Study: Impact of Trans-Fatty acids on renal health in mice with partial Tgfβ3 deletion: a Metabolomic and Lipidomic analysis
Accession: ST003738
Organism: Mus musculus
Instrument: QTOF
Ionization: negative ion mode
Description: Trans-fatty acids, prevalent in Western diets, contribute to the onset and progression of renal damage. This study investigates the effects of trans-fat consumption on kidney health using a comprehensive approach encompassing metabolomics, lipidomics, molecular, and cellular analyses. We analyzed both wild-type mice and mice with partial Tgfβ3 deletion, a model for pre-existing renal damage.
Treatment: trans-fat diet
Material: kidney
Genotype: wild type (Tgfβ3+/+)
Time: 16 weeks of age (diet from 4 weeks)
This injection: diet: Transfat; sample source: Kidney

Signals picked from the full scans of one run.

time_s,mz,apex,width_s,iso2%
220,401.291,1.5e3,9,-
220,498.212,1.4e3,8,-
220,480.151,1.3e3,7,-
221,568.195,1.9e3,8,-
221,548.208,1.1e3,11,-
221,551.086,1.1e3,272,-
221,221.975,9.9e2,4,-
226,151.923,1.8e3,391,-
226,464.312,1.2e3,22,-
228,256.933,1.3e3,25,-
229,283.264,3.4e3,17,-
229,504.182,1.0e3,9,-
230,548.297,2.8e3,10,-
230,580.233,2.1e3,9,-
230,473.165,1.3e3,9,-
231,256.954,1.8e3,192,-
231,427.176,1.1e3,14,-
232,552.368,2.3e3,25,-
232,625.231,1.7e3,13,-
233,371.221,1.9e3,9,-
233,437.213,1.6e3,9,-
233,480.151,1.5e3,9,-
233,405.173,1.2e3,11,-
233,566.089,1.2e3,5,-
233,466.165,1.1e3,8,-
233,646.138,1.1e3,8,-
234,480.181,3.4e3,9,-
234,279.233,3.3e3,11,-
234,439.209,3.1e3,9,-
234,465.208,2.6e3,7,-
234,494.161,2.5e3,9,-
234,568.196,2.2e3,9,-
234,415.210,2.1e3,10,-
234,456.182,2.0e3,14,-
234,470.160,2.0e3,10,-
234,441.208,1.8e3,13,-
234,433.192,1.4e3,10,-
234,642.218,1.3e3,8,-
234,389.210,9.8e2,11,-
235,425.164,2.5e3,11,-
235,618.216,1.2e3,7,-
235,451.227,1.0e3,8,-
236,546.282,2.4e3,24,-
236,413.211,1.6e3,8,-
237,570.370,3.3e3,17,-
238,668.286,1.3e3,15,-
239,636.350,2.5e3,14,-
239,624.223,2.0e3,22,-
239,152.995,1.6e3,28,-
239,142.897,1.1e3,220,-
240,623.217,2.3e3,25,-
241,378.081,1.1e3,100,-
242,119.010,1.1e3,16,-
243,713.285,1.2e3,16,-
244,310.985,9.7e2,19,-
245,281.967,1.3e3,22,-
246,409.273,1.5e3,19,-
252,430.047,1.2e3,188,-
255,100.953,1.3e3,14,-
256,256.934,1.2e3,23,-
256,336.860,9.8e2,9,-
257,419.257,3.1e3,13,-
257,235.926,2.0e3,80,-
257,473.283,1.7e3,55,-
258,236.951,1.4e3,57,-
258,150.915,1.3e3,194,-
259,221.970,1.2e3,15,-
261,434.294,1.1e3,11,-
262,299.259,1.2e3,15,-
263,117.932,1.1e3,48,-
264,403.228,2.6e3,10,-
264,391.135,1.5e3,10,-
264,418.164,1.1e3,9,-
264,547.094,1.1e3,15,-
264,242.977,1.0e3,142,-
264,565.264,1.0e3,12,-
265,389.213,2.8e3,10,-
265,365.210,1.7e3,10,-
265,385.192,1.7e3,15,-
265,357.172,1.7e3,12,-
265,164.930,1.4e3,89,-
265,518.091,1.3e3,11,-
265,437.232,1.3e3,11,-
265,460.213,1.1e3,15,-
265,436.132,1.1e3,8,-
265,313.181,1.1e3,15,-
266,594.217,2.8e3,10,28
266,481.206,1.3e3,10,-
266,323.220,1.3e3,12,-
267,463.232,1.2e3,13,-
267,563.090,1.1e3,14,-
268,652.102,1.1e3,106,-
275,180.917,1.6e3,121,-
276,451.284,2.5e3,20,-
276,329.958,1.1e3,100,-
277,100.953,1.4e3,22,-
279,256.934,1.6e3,44,-
279,477.067,1.3e3,316,-
281,311.962,1.1e3,137,-
282,475.181,1.1e3,9,-
282,119.010,1.1e3,32,-
283,466.328,1.0e3,13,-
284,221.975,1.2e3,34,-
286,256.012,1.2e3,219,-
287,330.978,1.2e3,195,-
289,236.951,1.1e3,12,-
293,221.970,1.2e3,11,-
294,573.111,1.2e3,11,-
295,349.237,1.7e3,13,-
295,429.244,1.5e3,22,-
295,444.181,1.4e3,9,-
295,486.229,1.4e3,11,-
295,383.190,1.3e3,10,-
295,417.151,1.3e3,9,-
295,544.106,1.1e3,11,-
295,495.167,1.1e3,11,-
295,507.222,1.1e3,11,-
295,462.149,1.0e3,11,-
295,557.138,9.7e2,18,-
296,620.233,2.3e3,19,-
296,411.207,1.5e3,14,-
296,468.183,1.2e3,22,-
296,463.247,1.0e3,20,-
297,415.228,2.6e3,20,-
297,391.223,1.5e3,19,-
297,489.248,1.1e3,19,-
297,518.201,1.0e3,11,-
298,418.228,1.2e3,11,-
299,570.210,1.7e3,11,-
299,447.272,1.5e3,9,-
299,482.166,1.2e3,10,-
299,248.081,1.0e3,114,-
300,473.274,3.5e3,10,-
300,619.150,1.1e3,5,-
304,180.919,1.2e3,13,-
308,577.086,1.8e3,422,-
308,327.185,1.1e3,23,-
309,176.950,1.2e3,100,-
310,652.101,1.2e3,225,-
313,207.976,1.0e3,20,-
314,651.104,1.7e3,353,-
315,236.950,1.1e3,40,-
318,437.815,9.7e2,140,-
319,262.912,1.2e3,79,-
324,119.010,1.0e3,20,-
331,104.929,1.0e3,73,-
332,550.283,1.6e3,12,-
332,138.945,1.0e3,315,-
333,325.276,1.1e3,11,-
334,164.930,1.4e3,390,-
335,144.943,1.2e3,17,-
338,336.860,1.3e3,11,-
338,671.030,1.1e3,260,-
340,100.952,1.3e3,6,-
340,330.976,1.2e3,39,-
341,185.884,1.2e3,275,-
341,285.928,9.8e2,199,-
344,281.966,1.3e3,48,-
345,299.026,1.2e3,197,-
346,310.986,1.0e3,24,-
346,117.933,1.0e3,78,-
347,235.926,2.0e3,61,-
349,221.947,2.1e3,275,-
350,119.010,1.0e3,11,-
351,256.953,1.8e3,67,-
351,256.934,1.5e3,39,-
351,248.964,1.1e3,87,-
355,235.926,2.1e3,53,-
356,176.951,1.3e3,37,-
358,184.878,9.9e2,70,-
360,221.973,1.3e3,57,-
364,99.945,1.0e3,18,-
369,244.972,2.0e3,437,-
370,188.948,9.8e2,83,-
371,196.970,1.7e3,296,-
372,225.004,1.5e3,441,-
375,446.196,1.1e3,11,-
375,491.262,1.0e3,16,-
376,622.248,2.3e3,12,-
376,413.222,1.4e3,13,-
376,385.203,1.2e3,15,-
376,625.105,1.1e3,229,-
376,393.241,1.0e3,9,-
376,470.198,1.0e3,15,-
376,488.243,1.0e3,10,-
377,417.244,2.1e3,13,-
377,351.251,1.4e3,10,-
377,419.166,1.1e3,12,-
377,509.237,1.1e3,11,-
378,682.058,1.7e3,380,-
378,431.259,1.5e3,10,-
378,546.123,1.1e3,12,-
380,327.185,1.0e3,104,-
389,172.867,1.1e3,110,-
392,256.952,1.6e3,15,-
395,255.941,1.1e3,12,-
396,429.048,3.1e3,475,-
396,218.870,1.4e3,18,-
398,182.955,9.7e2,170,-
400,202.929,1.2e3,100,-
408,210.950,2.9e3,391,-
408,201.896,1.0e3,113,-
409,336.863,1.0e3,9,-
411,198.966,2.1e3,440,-
411,226.969,1.3e3,11,-
411,297.048,1.1e3,24,-
412,256.954,1.9e3,39,-
412,158.940,1.1e3,258,-
413,152.899,1.3e3,129,-
415,149.908,2.3e3,505,-
418,597.012,1.1e3,209,-
418,666.006,1.0e3,93,-
420,99.945,1.2e3,9,-
424,144.943,1.1e3,90,-
424,727.118,9.9e2,202,-
426,180.900,2.6e3,573,-
426,433.967,1.3e3,452,-
428,188.948,1.1e3,75,-
430,336.861,9.8e2,30,-
433,195.913,1.2e3,132,-
436,256.935,1.4e3,53,-
439,221.976,1.5e3,13,-
439,236.953,1.3e3,13,-
442,355.987,1.9e3,475,-
443,151.894,1.1e3,18,-
444,239.905,2.0e3,425,-
444,369.012,1.2e3,194,-
448,92.902,1.1e3,164,-
448,699.123,1.1e3,204,-
449,129.976,1.6e3,366,-
450,357.027,2.2e3,452,-
454,431.006,1.1e3,88,-
456,281.966,1.3e3,10,-
456,757.076,1.0e3,181,-
461,736.519,2.6e3,13,20
462,221.975,1.1e3,16,-
462,119.010,1.0e3,20,-
462,292.982,1.0e3,26,-
462,236.969,1.0e3,9,-
466,503.067,2.0e3,465,-
467,284.987,1.0e3,57,-
469,327.958,1.0e3,24,-
475,289.908,1.1e3,42,-
476,280.983,1.1e3,145,-
478,281.965,1.2e3,30,-
479,420.845,1.5e3,131,-
483,183.011,1.0e3,195,-
484,456.008,1.1e3,247,-
486,258.916,1.1e3,207,-
487,221.950,2.5e3,14,-
487,336.862,1.0e3,7,-
491,183.923,9.8e2,284,-
492,248.964,1.1e3,45,-
493,225.917,1.6e3,224,-
494,281.967,1.3e3,26,-
495,835.557,9.8e2,12,-
498,119.010,1.0e3,16,-
499,370.004,2.7e3,423,-
499,180.917,1.9e3,217,-
499,218.885,1.1e3,97,-
501,460.003,2.5e3,443,-
501,745.049,1.3e3,176,-
502,381.988,2.6e3,468,-
502,117.932,1.2e3,176,-
504,725.122,1.8e3,194,-
506,744.048,2.1e3,165,-
506,292.981,9.7e2,12,-
507,726.119,1.2e3,207,-
507,672.027,1.2e3,291,-
508,207.975,1.0e3,229,-
509,256.953,1.6e3,110,-
510,755.078,2.6e3,182,-
510,166.866,1.6e3,150,-
515,304.913,3.1e3,422,-
515,521.993,2.6e3,254,-
516,181.926,2.2e3,261,-
517,330.977,1.4e3,182,-
517,99.945,1.0e3,29,-
518,310.985,1.1e3,7,-
519,339.988,2.9e3,478,-
519,295.993,2.0e3,471,-
520,195.913,1.1e3,58,-
522,401.975,1.1e3,428,-
523,293.987,2.7e3,467,-
523,329.958,1.6e3,151,-
523,363.928,1.2e3,110,-
524,330.954,2.1e3,150,-
525,523.990,1.8e3,181,-
526,193.030,1.3e3,49,-
528,236.951,1.5e3,243,-
529,242.944,2.0e3,322,-
529,413.003,1.9e3,445,-
529,670.029,1.8e3,317,-
529,221.970,1.4e3,13,-
530,237.020,1.5e3,149,-
531,444.021,1.2e3,161,-
531,368.006,1.0e3,84,-
531,371.958,9.8e2,180,-
533,376.951,1.5e3,154,-
533,152.902,9.9e2,15,-
535,957.492,1.1e3,13,-
536,356.030,3.4e3,476,-
537,221.948,2.5e3,161,-
537,301.932,1.9e3,135,-
537,292.980,1.0e3,25,-
538,956.981,1.4e3,25,-
539,281.966,1.3e3,44,-
539,284.987,1.1e3,69,-
540,451.969,1.1e3,150,-
541,465.920,1.4e3,185,-
541,522.993,1.3e3,175,-
542,608.039,1.6e3,453,-
543,152.898,1.1e3,48,-
544,533.023,2.7e3,452,-
544,746.045,1.6e3,174,-
544,255.943,1.4e3,151,-
545,598.008,1.2e3,206,-
545,218.885,1.1e3,34,-
545,289.907,1.1e3,42,-
546,596.011,1.8e3,280,-
547,449.971,2.1e3,148,-
550,299.936,3.6e3,267,-
550,152.902,9.9e2,9,-
551,256.935,1.9e3,114,-
551,340.985,1.4e3,203,-
552,607.041,2.2e3,463,-
552,534.021,2.1e3,252,-
552,386.983,1.4e3,23,-
552,99.945,1.2e3,9,-
553,518.038,1.0e3,138,-
554,283.008,1.3e3,144,-
555,377.948,1.1e3,122,-
556,818.067,1.2e3,42,-
557,430.007,2.3e3,485,-
557,104.929,1.2e3,324,-
557,804.067,1.1e3,91,-
557,371.005,1.1e3,165,-
557,145.897,1.0e3,98,-
558,448.976,1.8e3,150,-
558,131.951,1.0e3,398,-
558,799.140,9.8e2,20,-
559,130.888,1.2e3,337,-
560,948.991,2.5e3,6,-
560,971.991,1.0e3,4,-
563,173.871,2.3e3,453,-
563,995.939,2.0e3,40,-
563,327.184,1.2e3,278,-
564,218.868,2.0e3,445,-
564,313.079,1.2e3,50,-
564,98.938,1.0e3,106,-
564,950.947,1.0e3,70,-
565,930.940,3.1e3,175,-
565,564.252,2.1e3,14,-
565,546.189,1.7e3,15,-
565,917.628,1.7e3,11,-
565,299.026,1.2e3,132,-
565,485.275,1.2e3,12,-
565,86.954,1.1e3,61,-
565,150.963,9.9e2,56,-
566,217.861,2.7e3,659,-
566,560.215,2.7e3,19,-
566,552.268,2.5e3,15,40
566,677.208,1.6e3,13,-
566,667.180,1.4e3,13,42
566,406.861,1.3e3,289,-
566,529.238,1.2e3,9,-
566,288.936,1.2e3,300,-
566,194.923,1.2e3,86,-
566,574.279,1.0e3,11,-
566,630.961,1.0e3,52,-
566,974.931,9.7e2,49,-
567,262.859,2.0e3,337,-
567,916.623,1.7e3,13,-
567,906.596,1.5e3,13,57
567,263.866,1.4e3,150,-
567,562.296,1.4e3,12,-
567,99.945,1.2e3,9,-
567,528.237,1.1e3,11,-
567,792.494,9.9e2,23,-
568,338.874,3.6e3,65,-
568,495.324,1.9e3,11,-
568,611.320,1.7e3,11,-
568,174.878,1.6e3,347,-
568,531.238,1.1e3,11,-
568,366.906,1.0e3,36,-
568,336.865,9.9e2,16,-
569,135.902,3.2e3,33,-
569,548.187,1.8e3,16,-
569,554.223,1.4e3,20,-
569,114.949,1.2e3,43,-
569,443.830,1.2e3,240,-
571,320.887,2.7e3,467,-
571,122.931,1.1e3,34,-
572,420.845,1.8e3,320,-
573,188.947,1.2e3,32,-
574,129.881,1.8e3,169,-
577,228.991,1.4e3,131,-
578,93.035,9.7e2,99,-
579,756.076,2.1e3,298,-
580,182.897,1.4e3,75,-
